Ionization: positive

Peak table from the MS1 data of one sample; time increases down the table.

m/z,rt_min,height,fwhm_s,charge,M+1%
145.926,0.05,1.3e1,5,-,-
111.027,0.06,2.6e1,4,-,-
171.992,0.07,1.2e1,3,-,-
156.964,0.07,1.2e1,4,-,-
158.009,0.08,1.7e1,7,-,-
130.971,0.09,7.9e1,9,-,-
102.095,0.09,5.1e0,4,-,-
408.819,0.10,4.1e0,5,-,-
139.026,0.14,1.6e1,3,-,-
112.015,0.14,4.1e0,4,-,-
101.039,0.15,5.4e0,5,-,-
124.964,0.16,3.0e0,5,-,-
107.945,0.17,5.7e0,4,-,-
145.000,0.18,2.0e0,3,-,-
113.966,0.19,2.7e1,10,-,-
184.986,0.20,1.5e1,5,-,-
130.968,0.21,5.6e1,6,-,-
101.967,0.21,2.0e0,6,-,-
117.940,0.22,2.4e1,5,-,-
102.100,0.23,4.5e0,4,-,-
111.023,0.24,1.9e1,3,-,-
158.003,0.24,1.3e1,5,-,-
143.963,0.25,3.8e1,5,-,-
223.060,0.25,3.0e0,6,-,-
130.972,0.26,7.6e1,8,-,-
184.988,0.27,2.0e1,2,-,-
139.970,0.27,2.0e1,5,-,-
126.977,0.28,4.1e0,6,-,-
112.966,0.29,1.1e1,4,-,-
465.809,0.29,2.0e0,4,-,-
163.946,0.30,1.0e1,3,-,-
105.961,0.30,3.0e0,4,-,-
145.926,0.30,1.3e1,6,-,-
285.072,0.30,3.0e0,6,-,-
144.996,0.30,3.0e0,6,-,-
304.890,0.31,8.1e0,4,-,-
321.085,0.33,2.0e0,5,-,-
143.961,0.34,3.5e1,5,-,-
147.046,0.34,7.0e0,6,-,-
179.995,0.34,2.0e0,3,-,-
186.965,0.36,4.8e1,5,-,-
185.961,0.36,3.0e0,5,-,-
130.004,0.37,8.1e0,6,-,-
139.027,0.38,1.7e1,4,-,-
106.994,0.39,4.1e0,4,-,-
111.032,0.40,1.7e1,5,-,-
147.073,0.40,3.0e0,3,-,-
180.980,0.40,2.0e0,5,-,-
130.968,0.41,5.4e1,9,-,-
143.967,0.41,3.0e1,6,-,-
114.980,0.41,7.2e0,5,-,-
367.067,0.41,2.0e0,4,-,-
137.973,0.43,4.1e0,4,-,-
143.043,0.44,3.8e0,6,-,-
114.071,0.44,3.0e0,4,-,-
119.058,0.46,7.3e0,3,-,-
102.015,0.47,7.1e0,5,-,-
186.960,0.47,3.6e1,5,-,-
131.974,0.47,4.1e0,3,-,-
117.936,0.48,1.9e1,10,-,-
118.942,0.48,1.1e1,6,-,-
185.989,0.48,5.1e0,4,-,-
101.971,0.48,2.0e0,2,-,-
126.952,0.50,4.1e0,3,-,-
135.948,0.51,1.2e1,5,-,-
105.979,0.51,3.0e0,6,-,-
101.046,0.52,5.9e0,4,-,-
114.974,0.52,1.3e1,6,-,-
416.781,0.52,2.0e0,5,-,-
100.503,0.52,2.0e0,3,-,-
113.967,0.55,3.1e1,8,-,-
258.890,0.55,1.8e1,3,-,-
184.980,0.55,1.8e1,4,-,-
158.001,0.57,2.0e1,4,-,-
183.978,0.57,5.1e0,5,-,-
203.039,0.57,4.1e0,4,-,-
129.035,0.58,1.0e1,4,-,-
107.001,0.58,3.0e0,3,-,-
100.933,0.58,3.0e0,5,-,-
238.912,0.60,2.0e0,4,-,-
130.004,0.61,8.1e0,4,-,-
117.933,0.62,1.4e1,5,-,-
146.948,0.62,1.3e1,4,-,-
275.891,0.63,5.1e0,5,-,-
102.018,0.63,4.1e0,6,-,-
107.944,0.63,6.7e0,3,-,-
158.004,0.64,1.0e1,3,-,-
130.970,0.65,7.0e1,8,-,-
130.967,0.67,6.7e1,5,-,-
146.171,0.68,6.1e1,5,-,-
527.879,0.70,9.2e1,3,-,-
801.767,0.70,1.2e1,4,-,-
231.928,0.71,1.0e2,3,-,-
524.909,0.71,6.4e1,4,-,-
673.838,0.71,5.9e1,3,-,-
145.944,0.71,2.3e1,3,-,-
201.982,0.72,1.0e2,4,-,-
112.971,0.72,7.8e1,4,-,-
214.919,0.72,6.5e1,2,-,-
133.007,0.72,6.0e1,5,-,-
110.268,0.72,3.9e1,3,-,-
110.314,0.72,1.7e1,2,-,-
113.017,0.72,1.6e1,4,-,-
129.033,0.73,6.3e1,4,-,-
149.959,0.73,4.1e1,2,-,-
170.071,0.73,3.0e1,3,-,-
873.762,0.73,1.5e1,3,-,-
951.558,0.80,8.0e1,4,-,-
120.068,0.85,9.4e1,2,-,-
104.072,0.86,8.3e1,2,-,-
118.089,0.87,9.6e1,2,-,-
605.028,0.89,9.4e1,4,-,-
462.198,0.94,9.7e1,3,-,-
441.118,0.95,9.2e1,3,-,-
448.163,0.96,7.1e1,3,-,-
776.121,0.96,6.4e1,4,-,-
744.087,0.97,5.6e1,6,-,-
499.112,0.99,3.0e1,4,-,-
783.219,1.01,2.1e1,3,-,-
130.056,1.03,5.4e1,5,-,-
531.064,1.03,3.4e1,5,-,-
174.900,1.03,1.9e1,4,-,-
396.043,1.05,5.6e1,5,-,-
148.063,1.07,8.7e1,6,-,-
116.042,1.07,1.5e1,6,-,-
130.977,1.08,1.7e1,4,-,-
111.025,1.09,1.8e1,4,-,-
229.154,1.09,1.2e1,6,-,-
141.961,1.10,3.6e1,3,-,-
229.975,1.10,3.0e1,4,-,-
261.044,1.11,2.5e1,4,-,-
113.033,1.11,5.1e0,6,-,-
215.007,1.12,4.0e1,5,-,-
205.958,1.12,3.1e1,5,-,-
104.108,1.12,3.0e1,3,-,-
130.966,1.13,9.5e0,3,-,-
319.987,1.14,1.4e1,6,-,-
161.088,1.14,7.2e0,3,-,-
230.997,1.15,9.2e1,7,-,-
148.066,1.15,8.0e1,5,-,-
113.976,1.15,9.8e0,6,-,-
179.067,1.17,7.1e0,5,-,-
113.033,1.17,5.1e0,6,-,-
338.103,1.18,1.0e2,5,-,-
365.108,1.19,7.4e1,3,-,-
129.027,1.19,2.9e1,5,-,-
258.113,1.20,9.1e0,4,-,-
321.093,1.20,6.1e0,5,-,-
130.969,1.21,2.2e1,7,-,-
138.052,1.21,2.1e1,3,-,-
113.961,1.21,1.8e1,5,-,-
141.020,1.22,8.4e1,3,-,-
270.976,1.22,1.7e1,4,-,-
275.988,1.22,1.6e1,5,-,-
271.973,1.22,1.3e1,4,-,-
128.965,1.24,1.7e1,4,-,-
148.064,1.25,5.8e1,9,-,-
315.005,1.25,5.1e0,4,-,-
247.050,1.26,3.5e1,6,-,-
145.048,1.27,6.1e0,3,-,-
365.103,1.29,5.7e1,9,-,-
101.036,1.29,1.2e1,4,-,-
139.040,1.29,1.0e1,6,-,-
157.015,1.30,1.9e1,5,-,-
146.089,1.32,9.5e1,4,-,-
111.027,1.34,1.6e1,6,-,-
115.041,1.34,1.1e1,3,-,-
131.038,1.34,9.4e0,6,-,-
185.013,1.34,1.1e2,3,-,-
125.022,1.34,8.1e0,5,-,-
261.059,1.36,2.6e1,5,-,-
603.993,1.37,7.1e0,4,-,-
127.033,1.37,6.9e0,7,-,-
158.966,1.39,5.9e1,7,-,-
182.982,1.40,1.1e1,5,-,-
128.965,1.40,1.4e1,5,-,-
356.921,1.40,7.1e0,4,-,-
104.053,1.41,1.8e1,6,-,-
346.043,1.43,3.1e1,6,-,-
141.963,1.44,7.9e1,16,-,-
134.044,1.44,1.3e1,9,-,-
113.021,1.46,2.7e1,5,-,-
179.054,1.47,6.4e1,6,-,-
148.060,1.47,2.8e1,3,-,-
228.048,1.47,2.3e1,4,-,-
453.969,1.50,9.1e0,4,-,-
450.991,1.51,5.8e1,3,-,-
113.027,1.51,4.8e1,6,-,-
449.978,1.51,9.9e1,4,-,-
143.037,1.51,3.5e1,4,-,-
111.007,1.51,2.0e1,5,-,-
201.960,1.52,3.3e1,7,-,-
123.057,1.52,2.1e1,3,-,-
158.017,1.52,1.5e1,4,-,-
187.022,1.52,1.3e1,4,-,-
440.988,1.53,5.4e1,3,-,-
175.030,1.55,7.1e1,4,-,-
440.979,1.55,5.0e1,4,-,-
435.958,1.55,1.6e1,4,-,-
210.059,1.55,1.4e1,3,-,-
114.970,1.55,1.2e1,3,-,-
188.085,1.55,7.1e0,4,-,-
263.950,1.56,2.3e1,4,-,-
111.020,1.56,2.9e1,3,-,-
347.980,1.56,1.3e1,7,-,-
289.965,1.58,1.8e1,3,-,-
148.068,1.59,2.5e1,4,-,-
155.971,1.61,5.1e0,3,-,-
175.031,1.62,1.7e1,3,-,-
113.963,1.62,2.0e1,4,-,-
130.057,1.63,3.5e1,5,-,-
131.053,1.63,4.1e0,6,-,-
114.974,1.64,1.6e1,10,-,-
158.024,1.64,1.2e1,3,-,-
673.168,1.64,8.5e0,3,-,-
135.947,1.64,7.1e0,3,-,-
114.073,1.64,4.1e0,3,-,-
337.099,1.65,4.3e1,4,-,-
130.971,1.66,4.4e1,9,-,-
111.028,1.66,2.6e1,4,-,-
114.979,1.67,1.5e1,10,-,-
157.994,1.67,1.0e1,5,-,-
149.947,1.67,6.1e0,4,-,-
185.010,1.68,1.3e1,4,-,-
346.113,1.69,1.3e1,6,-,-
184.972,1.69,1.2e1,6,-,-
275.878,1.69,5.1e0,4,-,-
210.930,1.70,7.1e0,5,-,-
117.931,1.73,6.1e0,8,-,-
308.091,1.75,2.8e1,3,-,-
292.137,1.75,2.6e1,4,-,-
186.961,1.75,2.3e1,6,-,-
121.066,1.77,5.5e1,4,-,-
182.087,1.78,1.0e2,5,-,-
147.053,1.78,2.2e1,7,-,-
141.965,1.80,1.0e2,19,-,-
156.963,1.80,6.1e0,6,-,-
149.951,1.82,1.0e1,5,-,-
114.972,1.83,1.8e1,5,-,-
261.115,1.84,1.6e1,4,-,-
113.034,1.84,2.4e1,2,-,-
141.962,1.85,8.5e1,13,-,-
202.954,1.85,2.0e1,2,-,-
102.101,1.87,9.1e0,4,-,-
356.077,1.87,4.1e0,4,-,-
119.051,1.88,2.6e1,5,-,-
259.069,1.88,5.8e0,6,-,-
175.090,1.89,5.1e0,3,-,-
241.152,1.90,5.0e1,3,-,-
113.966,1.91,2.8e1,5,-,-
303.081,1.91,6.6e0,5,-,-
141.957,1.92,5.4e1,4,1,11
157.995,1.92,1.3e1,3,-,-
188.052,1.93,2.9e1,4,-,-
158.026,1.94,1.0e1,4,-,-
129.040,1.95,1.1e1,6,-,-
102.009,1.97,6.8e0,3,-,-
114.971,2.00,1.7e1,5,-,-
229.160,2.01,4.0e1,4,-,-
182.979,2.01,1.3e1,5,-,-
130.972,2.03,5.2e1,15,-,-
147.044,2.03,1.0e1,4,-,-
111.983,2.07,5.1e0,4,-,-
185.044,2.09,6.1e0,3,-,-
141.963,2.10,8.0e1,7,-,-
113.970,2.11,3.5e1,7,-,-
184.987,2.11,1.5e1,4,-,-
156.966,2.11,1.2e1,4,-,-
110.018,2.11,8.1e0,3,-,-
169.969,2.11,3.0e0,4,-,-
115.967,2.13,8.2e0,3,-,-
183.971,2.13,5.1e0,4,-,-
101.041,2.15,1.1e1,6,-,-
230.148,2.16,1.8e1,3,-,-
120.074,2.17,6.1e0,6,-,-
193.940,2.21,1.1e1,3,-,-
119.055,2.22,1.3e1,2,-,-
111.038,2.24,1.6e1,4,-,-
289.084,2.24,4.1e0,6,-,-
202.003,2.25,3.0e0,4,-,-
335.139,2.27,1.0e2,3,-,-
101.043,2.27,1.3e1,9,-,-
193.938,2.29,9.1e0,7,-,-
538.132,2.31,6.5e1,4,-,-
109.037,2.31,1.4e1,3,-,-
341.045,2.31,5.5e0,3,-,-
165.055,2.33,5.1e0,3,-,-
102.095,2.34,1.1e1,10,-,-
111.982,2.35,6.2e0,3,-,-
141.966,2.36,6.6e1,3,-,-
100.513,2.37,1.0e1,3,-,-
374.084,2.38,2.2e1,3,-,-
143.966,2.38,1.2e1,5,-,-
202.944,2.42,1.7e1,4,-,-
142.963,2.42,8.1e0,5,-,-
147.041,2.42,7.1e0,6,-,-
241.888,2.43,8.1e0,4,-,-
165.063,2.43,6.1e0,3,-,-
121.085,2.44,7.2e0,3,-,-
186.968,2.44,4.9e1,5,-,-
114.971,2.46,1.5e1,2,-,-
111.024,2.48,4.0e1,13,-,-
154.967,2.48,8.6e0,4,-,-
130.973,2.49,6.2e1,3,-,-
159.977,2.51,1.5e1,5,-,-
112.020,2.52,9.8e0,6,-,-
114.978,2.53,1.2e1,3,-,-
156.970,2.53,1.2e1,5,-,-
149.065,2.55,6.2e1,3,-,-
131.055,2.55,4.7e1,3,-,-
452.177,2.56,6.4e1,4,-,-
167.981,2.56,4.1e0,3,-,-
182.974,2.57,1.4e1,3,-,-
188.071,2.57,1.2e1,4,-,-
128.960,2.58,2.2e1,4,-,-
125.982,2.58,5.1e0,5,-,-
141.961,2.60,6.0e1,11,-,-
307.081,2.60,7.1e0,5,-,-
124.963,2.60,4.1e0,5,-,-
369.992,2.66,6.2e1,4,-,-
110.025,2.68,1.2e1,5,-,-
165.054,2.68,1.1e1,3,-,-
115.964,2.68,7.2e0,5,-,-
120.088,2.69,8.1e0,7,-,-
153.966,2.69,6.1e0,4,-,-
141.965,2.70,5.8e1,17,-,-
171.997,2.70,1.5e1,4,-,-
221.114,2.71,3.4e1,6,-,-
120.072,2.71,6.1e0,4,-,-
100.508,2.71,5.1e0,5,-,-
199.988,2.71,4.1e0,5,-,-
308.098,2.71,9.2e1,2,-,-
186.960,2.71,4.3e1,6,-,-
111.981,2.71,8.1e0,6,-,-
405.149,2.72,4.9e1,4,-,-
114.980,2.72,1.1e1,3,-,-
102.021,2.73,1.2e1,5,-,-
187.942,2.73,6.1e0,4,-,-
112.966,2.73,4.1e0,5,-,-
156.976,2.75,1.6e1,6,-,-
208.949,2.76,1.1e1,3,-,-
147.052,2.76,8.1e0,5,-,-
169.990,2.77,8.1e0,4,-,-
113.965,2.77,3.3e1,7,-,-
111.019,2.77,3.2e1,6,-,-
112.014,2.77,1.8e1,5,-,-
102.017,2.77,1.1e1,6,-,-
186.968,2.78,4.7e1,4,-,-
149.952,2.78,8.1e0,4,-,-
112.088,2.78,5.0e0,5,-,-
111.025,2.79,3.6e1,6,-,-
153.947,2.79,5.1e0,6,-,-
182.991,2.80,1.3e1,7,-,-
112.069,2.80,4.1e0,5,-,-
110.025,2.82,1.6e1,5,-,-
143.952,2.82,6.1e0,3,-,-
119.065,2.82,6.1e0,5,-,-
130.971,2.82,7.0e1,15,-,-
158.010,2.82,2.6e1,3,-,-
171.988,2.83,1.4e1,6,-,-
186.963,2.85,4.4e1,4,-,-
145.930,2.86,1.1e1,4,-,-
159.957,2.87,1.1e1,3,-,-
119.051,2.88,4.1e0,5,-,-
113.968,2.90,3.8e1,9,-,-
143.052,2.92,7.1e0,5,-,-
154.983,2.93,9.1e0,6,-,-
114.972,2.93,1.7e1,6,-,-
169.973,2.93,5.1e0,5,-,-
210.919,2.96,5.1e0,5,-,-
112.959,2.97,4.1e0,4,-,-
193.054,2.99,4.1e0,3,-,-
157.032,2.99,7.1e0,5,-,-
236.070,3.00,4.7e0,3,-,-
142.967,3.01,6.1e0,4,-,-
119.077,3.02,3.0e0,4,-,-
119.058,3.03,6.1e0,8,-,-
158.008,3.04,3.1e1,7,-,-
145.959,3.05,7.7e0,4,-,-
303.927,3.10,3.0e0,5,-,-
113.964,3.10,3.3e1,7,-,-
128.954,3.10,2.7e1,5,-,-
102.092,3.10,7.1e0,7,-,-
186.960,3.11,4.2e1,6,-,-
110.018,3.11,1.7e1,5,-,-
143.041,3.11,1.1e1,3,-,-
130.013,3.11,1.0e1,7,-,-
157.024,3.11,6.1e0,4,-,-
149.981,3.11,6.1e0,4,-,-
145.934,3.15,8.8e0,4,-,-
102.035,3.15,7.1e0,7,-,-
117.937,3.15,5.3e0,3,-,-
155.046,3.18,4.0e1,4,-,-
209.093,3.19,3.8e1,4,-,-
129.042,3.19,1.2e1,4,-,-
111.026,3.22,5.3e1,16,-,-
353.096,3.23,6.3e1,3,-,-
142.966,3.25,7.9e0,7,-,-
102.092,3.25,7.1e0,3,-,-
130.971,3.26,7.4e1,17,-,-
